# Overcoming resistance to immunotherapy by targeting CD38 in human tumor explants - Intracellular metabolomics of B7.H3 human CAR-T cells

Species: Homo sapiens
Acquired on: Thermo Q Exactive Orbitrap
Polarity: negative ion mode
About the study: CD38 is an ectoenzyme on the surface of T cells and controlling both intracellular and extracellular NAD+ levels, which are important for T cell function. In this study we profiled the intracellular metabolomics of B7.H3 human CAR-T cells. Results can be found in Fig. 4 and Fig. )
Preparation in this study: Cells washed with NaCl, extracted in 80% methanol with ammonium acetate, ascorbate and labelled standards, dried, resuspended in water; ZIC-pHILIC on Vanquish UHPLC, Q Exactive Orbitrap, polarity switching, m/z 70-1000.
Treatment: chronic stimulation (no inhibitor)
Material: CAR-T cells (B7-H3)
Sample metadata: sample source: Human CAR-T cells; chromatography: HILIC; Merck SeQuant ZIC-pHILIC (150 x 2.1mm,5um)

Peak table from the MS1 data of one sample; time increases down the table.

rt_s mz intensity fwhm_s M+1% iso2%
613 279.083 7.0e5 13 - -
613 226.030 2.6e5 17 - -
613 248.038 2.2e5 17 - -
613 469.083 1.9e5 17 - -
613 652.164 1.6e5 8 - -
614 364.984 4.7e5 27 - -
614 373.084 3.6e5 13 - -
614 98.024 3.5e5 22 - -
614 202.012 2.6e5 19 - -
614 261.024 1.8e5 19 - -
614 375.056 1.8e5 16 - -
614 269.029 1.7e5 14 - -
614 451.072 1.5e5 6 - -
614 309.093 1.4e5 10 - -
615 267.033 5.9e5 17 - -
615 329.120 5.0e5 13 - -
615 190.052 3.8e5 20 - -
615 538.147 3.4e5 9 - -
615 442.961 3.3e5 17 - -
615 227.019 2.8e5 13 - -
615 389.057 2.0e5 13 - -
615 189.051 1.7e5 28 - -
616 355.051 3.0e5 32 - -
616 367.076 2.6e5 13 - -
616 381.068 2.1e5 30 - -
616 165.053 1.9e5 19 - -
616 284.973 1.7e5 13 - -
616 204.036 1.6e5 17 - -
617 301.067 1.2e6 13 17 -
617 202.035 6.0e5 10 - -
617 323.028 2.7e5 10 - -
617 359.087 2.3e5 10 - -
617 124.040 2.2e5 17 - -
617 152.035 2.1e5 19 - -
617 565.111 1.9e5 7 - -
617 294.082 1.9e5 8 - -
617 185.045 1.6e5 14 - -
619 85.029 1.2e6 8 - -
619 95.980 1.1e6 95 - -
619 302.533 8.6e5 12 33 -
619 378.065 7.6e5 10 14 -
619 318.094 4.6e5 12 - -
619 628.057 3.9e5 10 - -
619 396.076 3.8e5 10 - -
619 240.051 2.8e5 47 - -
619 193.035 2.6e5 12 - -
619 284.040 2.4e5 16 - -
619 279.035 2.1e5 17 - -
619 129.013 1.8e5 22 - -
619 298.054 1.8e5 9 - -
620 218.030 1.3e6 61 10 -
620 196.025 1.2e6 12 9 -
620 219.050 1.1e6 12 10 -
620 228.051 9.5e5 12 12 -
620 316.064 5.6e5 10 - -
620 340.026 2.5e5 9 - -
620 411.077 1.7e5 10 - -
621 96.977 7.3e5 97 - -
621 613.141 6.3e5 9 17 -
621 339.056 5.6e5 14 - -
621 381.083 4.8e5 13 - -
621 246.109 3.3e5 17 - -
621 371.046 3.2e5 20 - -
621 185.056 2.2e5 12 - -
621 168.990 1.8e5 8 - -
621 400.046 1.4e5 20 - -
622 361.017 3.6e5 10 - -
623 446.074 2.7e5 12 - -
624 231.050 2.2e5 31 - -
624 258.038 1.7e5 10 - -
626 147.023 2.8e5 19 - -
626 157.014 2.7e5 12 - -
626 353.052 1.7e5 20 - -
626 421.002 1.6e5 19 - -
626 191.089 1.6e5 20 - -
626 173.045 1.6e5 16 - -
626 413.014 1.5e5 17 - -
626 436.053 1.4e5 16 - -
627 151.051 3.8e5 12 - -
627 343.041 3.5e5 14 - -
627 147.036 3.4e5 23 - -
627 211.072 1.7e5 13 - -
628 365.053 5.4e5 21 - -
628 250.986 3.5e5 23 - -
628 181.061 2.8e5 15 - -
628 306.968 2.5e5 19 - -
628 246.033 2.2e5 16 - -
628 188.986 1.7e5 32 - -
628 193.061 1.6e5 12 - -
629 441.049 1.0e6 15 14 -
629 130.998 7.0e5 28 - -
629 443.013 6.1e5 16 23 -
629 293.996 5.4e5 26 - -
629 381.048 5.2e5 20 - -
629 102.027 4.6e5 20 - -
629 304.988 3.7e5 15 - -
629 113.005 3.3e5 17 - -
629 319.047 2.7e5 16 - -
629 366.989 2.6e5 16 - -
629 391.981 2.6e5 42 - -
629 528.130 2.5e5 17 - -
629 168.954 2.5e5 19 - -
629 327.046 2.2e5 12 - -
629 439.012 2.2e5 19 - -
629 655.059 2.0e5 15 - -
629 283.056 2.0e5 13 - -
629 163.051 2.0e5 15 - -
629 263.016 1.8e5 20 - -
629 295.994 1.7e5 20 - -
630 343.028 1.1e6 19 12 -
630 425.002 1.0e6 16 20 18
630 361.039 7.0e5 20 34 -
630 281.027 6.7e5 19 14 -
630 251.016 3.4e5 20 - -
630 637.049 3.3e5 15 - -
630 251.003 2.8e5 27 - -
630 208.046 2.6e5 19 - -
630 301.017 2.6e5 14 - -
630 461.023 1.9e5 15 - -
630 504.033 1.6e5 16 - -
630 523.040 1.6e5 15 - -
630 233.006 1.6e5 15 - -
631 487.019 1.2e6 19 17 -
631 83.014 1.2e6 20 - -
631 405.028 1.2e6 21 - -
631 505.030 7.5e5 16 - -
631 299.038 3.1e5 21 - -
631 486.023 3.1e5 20 - -
631 380.051 1.6e5 17 - -
631 469.009 1.5e5 14 - -
633 73.029 7.6e5 22 - -
633 455.084 5.8e5 10 - -
633 502.979 4.7e5 13 21 -
633 147.023 3.3e5 14 - -
633 216.019 3.2e5 19 - -
633 409.014 2.9e5 15 - -
633 619.039 2.8e5 12 - -
633 417.051 2.8e5 12 - -
633 171.012 2.5e5 107 - -
633 520.989 2.1e5 16 - -
633 418.043 1.6e5 15 - -
633 454.088 1.4e5 9 - -
634 424.041 1.2e6 10 - -
634 239.016 1.1e6 10 - -
634 313.003 8.7e5 45 - -
634 191.011 5.5e5 14 - -
634 347.041 5.5e5 16 - -
634 149.034 5.3e5 23 - -
634 129.014 3.0e5 21 - -
634 146.975 2.9e5 22 - -
634 378.036 2.8e5 16 - -
634 191.031 2.3e5 24 - -
634 312.007 2.1e5 46 - -
634 440.997 1.8e5 13 - -
634 513.016 1.7e5 14 - -
634 86.033 1.5e5 17 - -
634 396.046 1.5e5 16 - -
635 341.072 4.6e5 41 - -
635 191.012 4.4e5 8 - -
635 423.022 2.4e5 8 - -
635 421.023 2.3e5 9 - -
635 435.058 1.5e5 27 - -
636 217.015 1.4e6 19 9 -
636 71.014 8.2e5 12 - -
636 379.032 7.6e5 20 19 -
636 397.042 5.7e5 16 17 69
636 229.082 3.0e5 19 - -
636 129.015 2.5e5 19 - -
636 204.998 2.3e5 42 - -
636 235.026 2.3e5 7 - -
636 124.019 2.1e5 9 - -
636 241.011 1.5e5 8 - -
636 252.993 1.5e5 10 - -
637 265.056 5.9e5 13 - -
637 213.001 4.6e5 24 - -
637 116.983 3.8e5 33 - -
637 249.025 3.1e5 29 - -
637 269.012 2.3e5 12 - -
637 228.996 2.0e5 14 - -
638 390.981 1.3e6 68 - -
638 408.991 2.2e5 36 - -
639 372.970 1.3e6 79 - -
639 468.958 4.5e5 36 - -
641 371.974 3.4e5 74 - -
641 192.972 2.2e5 26 - -
641 241.035 2.2e5 30 - -
642 242.030 8.1e5 16 11 -
642 285.024 4.8e5 12 - -
642 389.985 3.8e5 60 - -
642 312.093 2.8e5 11 - -
642 245.971 2.6e5 15 - -
643 223.024 4.9e5 13 - -
643 386.034 3.1e5 8 - -
643 373.971 2.2e5 34 - -
643 404.044 2.2e5 8 - -
643 324.033 2.1e5 8 - -
643 100.040 1.7e5 22 - -
643 546.934 1.6e5 27 - -
643 322.044 1.6e5 8 - -
644 371.025 8.0e5 12 13 -
